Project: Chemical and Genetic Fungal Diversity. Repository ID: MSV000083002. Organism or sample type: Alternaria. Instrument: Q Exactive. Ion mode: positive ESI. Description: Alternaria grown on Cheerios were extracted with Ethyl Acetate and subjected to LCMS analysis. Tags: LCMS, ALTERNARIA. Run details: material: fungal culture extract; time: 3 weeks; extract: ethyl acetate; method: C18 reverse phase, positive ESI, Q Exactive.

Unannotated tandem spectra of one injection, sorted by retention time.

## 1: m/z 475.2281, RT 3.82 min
167.1541 / 123
195.1490 / 876
196.1524 / 63
223.1438 / 999
224.1471 / 65
241.1541 / 41
251.1387 / 183
421.2361 / 80
439.2472 / 139
457.2590 / 113

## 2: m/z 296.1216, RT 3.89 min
69.0335 / 140
203.1074 / 189
205.0857 / 186
217.0857 / 504
231.0985 / 159
241.0860 / 408
257.0804 / 158
259.0904 / 999
260.0993 / 218
277.1055 / 462

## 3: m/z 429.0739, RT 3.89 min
285.0202 / 546
303.0306 / 254
329.0099 / 210
344.0571 / 217
347.0203 / 209
365.0308 / 142
370.0363 / 390
388.0468 / 999
389.0500 / 133
429.0719 / 179

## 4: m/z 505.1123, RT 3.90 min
151.0725 / 32
208.0027 / 33
318.0390 / 31
336.0499 / 39
378.0603 / 24
401.0622 / 23
463.1127 / 162
464.1158 / 57
465.1118 / 79
505.1124 / 999

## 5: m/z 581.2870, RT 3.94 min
205.0806 / 174
249.1067 / 815
261.1066 / 314
293.1329 / 530
325.1590 / 216
337.1589 / 999
401.2678 / 208
419.2784 / 213
519.2504 / 763
551.2769 / 691

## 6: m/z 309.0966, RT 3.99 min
99.0803 / 547
203.0700 / 999
205.0856 / 329
207.0648 / 622
221.0805 / 286
231.0648 / 488
235.0596 / 381
249.0753 / 629
259.0597 / 313
309.0935 / 553

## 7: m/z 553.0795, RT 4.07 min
84.9741 / 130
151.0388 / 173
209.0264 / 376
221.0443 / 82
237.0212 / 999
265.0162 / 756
266.0208 / 71
267.0318 / 102
288.0625 / 200
289.0702 / 317

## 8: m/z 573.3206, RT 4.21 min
165.0880 / 113
177.0880 / 790
195.0986 / 183
207.0985 / 999
239.1247 / 79
273.0752 / 124
283.1508 / 676
301.1612 / 245
315.1768 / 113
556.1218 / 205

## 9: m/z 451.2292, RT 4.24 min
118.0319 / 165
273.0751 / 94
319.1870 / 94
401.1928 / 123
408.1769 / 87
419.2031 / 999
420.2064 / 142
433.1756 / 371
433.2219 / 117
451.2338 / 662

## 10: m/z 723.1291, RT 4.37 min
246.0577 / 96
270.0763 / 153
271.0830 / 89
274.0527 / 236
288.0682 / 63
316.0630 / 535
317.0661 / 56
344.0578 / 483
362.0685 / 999
363.0716 / 119

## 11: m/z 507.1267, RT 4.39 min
151.0387 / 89
191.0699 / 158
273.0389 / 70
380.0578 / 74
397.0910 / 89
423.0702 / 143
463.1016 / 999
464.1050 / 150
489.1228 / 76
507.1335 / 681

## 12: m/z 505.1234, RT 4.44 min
208.0027 / 249
232.0025 / 110
250.0130 / 196
271.0597 / 119
291.0284 / 131
318.0390 / 329
351.0493 / 161
360.0490 / 100
378.0602 / 616
505.1232 / 999

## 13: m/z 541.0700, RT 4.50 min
177.0881 / 74
207.0986 / 73
235.0598 / 119
322.0682 / 75
463.1105 / 226
481.1148 / 61
496.1383 / 133
522.1175 / 192
523.1213 / 97
541.0687 / 999

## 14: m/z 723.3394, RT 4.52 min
237.0794 / 361
255.0900 / 214
359.1156 / 448
377.1263 / 999
378.1297 / 118
400.1421 / 177
403.1757 / 135
443.2458 / 110
583.2929 / 434
723.3391 / 907

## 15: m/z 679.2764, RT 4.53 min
237.0793 / 246
255.0898 / 140
302.0475 / 475
359.1155 / 380
377.1263 / 999
378.1295 / 104
400.1422 / 182
427.0584 / 234
445.0688 / 276
679.2767 / 567

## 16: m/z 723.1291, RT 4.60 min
270.0757 / 51
271.0830 / 23
298.0730 / 55
302.0475 / 84
344.0579 / 831
345.0611 / 88
362.0685 / 999
363.0716 / 120
445.0685 / 31

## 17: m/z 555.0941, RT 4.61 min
84.9741 / 81
209.0263 / 271
237.0211 / 736
238.0243 / 50
265.0161 / 639
273.0752 / 999
274.0786 / 87
303.0314 / 64
306.0754 / 174
538.1098 / 70

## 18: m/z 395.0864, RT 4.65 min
191.0700 / 45
210.0369 / 129
330.9878 / 49
349.0806 / 64
354.0048 / 59
354.1666 / 638
355.1699 / 56
377.0757 / 999
378.0788 / 138
395.0850 / 493

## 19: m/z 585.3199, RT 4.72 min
165.0880 / 837
177.0879 / 511
195.0985 / 999
196.1021 / 39
207.0985 / 537
253.1401 / 49
271.1508 / 66
283.1507 / 316
289.1612 / 52
301.1611 / 90

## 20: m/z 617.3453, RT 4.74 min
163.0721 / 143
165.0880 / 670
177.0879 / 878
195.0986 / 888
207.0985 / 999
239.1246 / 132
253.1402 / 111
283.1507 / 584
289.1609 / 74
301.1610 / 165

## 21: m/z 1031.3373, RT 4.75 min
208.0024 / 106
232.9863 / 176
273.0175 / 88
293.0073 / 131
333.0383 / 98
360.0490 / 182
420.0701 / 536
460.1014 / 128
547.1335 / 999
548.1371 / 105

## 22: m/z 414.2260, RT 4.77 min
58.0653 / 759
151.0387 / 547
152.0339 / 405
159.1166 / 396
188.0551 / 999
196.0966 / 370
227.1790 / 660
273.0752 / 474
312.1702 / 451
397.0903 / 579

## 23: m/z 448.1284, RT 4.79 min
269.1895 / 141
300.0686 / 218
328.0634 / 248
329.0664 / 185
336.0031 / 241
344.0580 / 259
345.0599 / 189
392.0654 / 999
411.2870 / 365
448.1288 / 516

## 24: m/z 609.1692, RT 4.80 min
231.0649 / 241
272.0666 / 114
272.0916 / 738
273.0743 / 559
289.0700 / 501
298.0703 / 999
303.0314 / 291
319.0262 / 120
528.1287 / 126
574.1339 / 202

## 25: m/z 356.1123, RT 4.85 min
177.0519 / 92
201.0882 / 25
203.1038 / 55
257.0439 / 243
258.0472 / 22
300.0860 / 41
312.0860 / 194
313.0898 / 19
338.1029 / 20
356.1121 / 999

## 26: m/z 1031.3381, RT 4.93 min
208.0025 / 91
232.9864 / 148
273.0175 / 66
293.0073 / 119
333.0384 / 81
360.0492 / 170
420.0701 / 462
460.1014 / 97
547.1335 / 999
548.1368 / 85

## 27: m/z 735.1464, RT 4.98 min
231.0470 / 451
259.0418 / 999
270.0756 / 990
271.0829 / 573
276.0682 / 723
285.0209 / 204
302.0474 / 473
427.0583 / 331
445.0688 / 850
591.1144 / 395

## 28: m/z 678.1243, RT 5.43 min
86.0598 / 999
118.0318 / 511
245.0440 / 217
247.0595 / 154
345.0053 / 107
357.0052 / 94
427.0584 / 79
445.0686 / 177
545.0526 / 89
573.0466 / 114

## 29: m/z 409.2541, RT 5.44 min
272.0668 / 91
330.1115 / 155
345.0045 / 195
346.0074 / 35
363.0150 / 168
364.0186 / 26
368.0208 / 211
369.0232 / 38
374.1011 / 260
409.2550 / 999

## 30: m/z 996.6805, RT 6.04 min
264.2682 / 24
270.2786 / 23
282.2785 / 165
300.2889 / 205
318.2994 / 999
319.3026 / 82

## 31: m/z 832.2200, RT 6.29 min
463.1024 / 55
506.1221 / 999
507.1279 / 519
508.1349 / 116
524.1327 / 132
525.1402 / 77
752.2078 / 50
796.1968 / 79
813.2016 / 56
814.2048 / 58

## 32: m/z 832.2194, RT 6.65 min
492.1060 / 83
506.1223 / 999
507.1287 / 942
508.1348 / 162
524.1331 / 331
525.1403 / 216
778.1860 / 116
796.1968 / 92
813.2020 / 77
814.2064 / 91

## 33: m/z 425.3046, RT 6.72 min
69.0699 / 152
71.0491 / 999
81.0698 / 207
95.0854 / 154
107.0854 / 242
123.1166 / 182
267.1739 / 302
285.1844 / 179
407.2974 / 171
425.3073 / 945

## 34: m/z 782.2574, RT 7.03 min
184.0730 / 93
210.0369 / 134
378.2025 / 37
422.2291 / 999
423.2323 / 168

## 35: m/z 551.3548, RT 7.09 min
86.0962 / 20
127.0362 / 12
135.0801 / 12
171.0625 / 12
184.0730 / 254
185.0764 / 18
199.0935 / 13
425.2130 / 10
465.2447 / 22
551.3545 / 999

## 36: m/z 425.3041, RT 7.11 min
69.0698 / 558
81.0697 / 668
85.0646 / 713
95.0854 / 489
119.0853 / 314
123.1166 / 492
197.1324 / 308
283.1685 / 297
407.2946 / 461
425.3070 / 999

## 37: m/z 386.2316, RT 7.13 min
95.0853 / 262
105.0697 / 395
107.0853 / 322
145.1009 / 502
182.0808 / 657
187.1478 / 999
196.0965 / 437
201.1633 / 707
368.2186 / 299
386.2288 / 589

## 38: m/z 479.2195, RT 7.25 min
353.2080 / 40
394.1671 / 329
395.1721 / 45
412.1784 / 999
413.1815 / 135
430.1893 / 111
435.1942 / 441
436.1975 / 77
438.2207 / 34
456.2046 / 55

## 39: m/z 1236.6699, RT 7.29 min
394.1672 / 518
412.1780 / 999
413.1812 / 105
430.1886 / 70
435.1938 / 387
749.3796 / 462
750.3825 / 103
793.4059 / 607
794.4093 / 142
837.4316 / 217

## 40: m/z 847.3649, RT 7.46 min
201.1633 / 140
336.0031 / 147
392.0653 / 999
393.0678 / 107
432.0963 / 177
448.1279 / 762
449.1324 / 141
476.1229 / 286
606.2371 / 125
650.2621 / 79

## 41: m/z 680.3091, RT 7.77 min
184.0731 / 174
412.1560 / 364
421.1407 / 125
438.1436 / 256
465.1309 / 999
466.1338 / 154
609.2601 / 823
610.2629 / 171
637.2913 / 272
680.3064 / 399

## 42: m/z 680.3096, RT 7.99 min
344.1973 / 192
364.0712 / 124
412.1559 / 350
421.1403 / 145
438.1436 / 237
465.1307 / 999
609.2599 / 793
610.2634 / 175
637.2908 / 254
680.3077 / 360

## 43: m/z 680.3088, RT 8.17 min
364.0707 / 130
377.1747 / 179
412.1560 / 345
421.1408 / 133
438.1433 / 230
465.1307 / 999
609.2599 / 784
610.2631 / 162
637.2911 / 243
680.3088 / 332

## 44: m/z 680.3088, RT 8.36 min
364.0709 / 137
412.1560 / 344
421.1408 / 126
438.1435 / 238
440.1878 / 123
465.1309 / 999
609.2601 / 771
610.2637 / 170
637.2918 / 236
680.3087 / 329

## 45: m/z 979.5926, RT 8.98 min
306.2782 / 43
347.0938 / 21
365.1040 / 40
421.1304 / 23
537.3020 / 309
538.3054 / 44
699.3528 / 398
700.3560 / 70
817.5398 / 46
979.5923 / 999

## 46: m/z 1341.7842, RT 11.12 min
412.1559 / 541
430.1665 / 268
484.2133 / 751
501.2159 / 470
502.2237 / 404
525.2396 / 305
841.4398 / 583
869.4695 / 292
894.4807 / 598
912.4911 / 999

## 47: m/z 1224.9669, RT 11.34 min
282.2785 / 167
306.2784 / 999
324.2888 / 311
383.1399 / 160
439.2020 / 321
495.2648 / 605
496.2686 / 87
551.3275 / 282
607.3900 / 232
663.4515 / 183

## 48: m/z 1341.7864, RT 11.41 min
412.1564 / 528
430.1670 / 364
484.2136 / 812
501.2164 / 497
502.2237 / 496
525.2403 / 367
841.4407 / 621
869.4737 / 332
894.4806 / 663
912.4922 / 999

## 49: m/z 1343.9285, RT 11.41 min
383.1392 / 141
439.2024 / 423
495.2647 / 999
496.2682 / 348
551.3275 / 605
552.3309 / 245
607.3896 / 514
608.3934 / 233
663.4517 / 755
664.4552 / 403

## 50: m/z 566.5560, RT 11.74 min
112.1118 / 26
127.1114 / 29
170.1535 / 99
184.1694 / 999
185.1724 / 26
252.2661 / 28
264.2680 / 333
366.3724 / 76
548.5453 / 29
566.5598 / 707

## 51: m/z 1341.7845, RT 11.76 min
412.1559 / 703
430.1666 / 438
484.2133 / 999
501.2164 / 565
502.2236 / 661
525.2398 / 484
841.4408 / 644
869.4721 / 292
894.4808 / 453
912.4916 / 808

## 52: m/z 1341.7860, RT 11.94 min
412.1562 / 671
484.2130 / 922
501.2160 / 672
502.2224 / 660
841.4406 / 630
842.4445 / 455
894.4805 / 521
895.4839 / 460
912.4916 / 999
913.4940 / 785

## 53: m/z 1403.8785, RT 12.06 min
347.0940 / 47
509.1463 / 60
519.2917 / 35
521.3069 / 33
567.1877 / 54
843.3943 / 95
845.4096 / 174
1123.6354 / 165
1124.6371 / 46
1403.8809 / 999

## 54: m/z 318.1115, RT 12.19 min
60.0446 / 40
254.0690 / 123
272.0800 / 999
272.8546 / 54
273.0833 / 70
277.0863 / 71
290.0906 / 314
295.0958 / 379
313.1064 / 45
318.1118 / 88

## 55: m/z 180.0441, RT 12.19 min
56.9650 / 816
57.0701 / 104
97.9912 / 411
113.9635 / 143
116.0017 / 235
116.9717 / 999
120.0442 / 156
139.0177 / 91
139.9877 / 722
157.0569 / 110

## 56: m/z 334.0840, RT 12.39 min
158.9736 / 99
252.0304 / 69
270.0417 / 649
271.0446 / 49
288.0522 / 688
289.0553 / 55
293.0575 / 999
294.0606 / 88
311.0681 / 263
334.0840 / 185

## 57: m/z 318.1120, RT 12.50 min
215.9008 / 178
244.8590 / 239
253.8801 / 341
254.8435 / 284
267.8964 / 138
272.0799 / 999
272.8542 / 700
276.8968 / 302
290.0907 / 317
295.0955 / 168
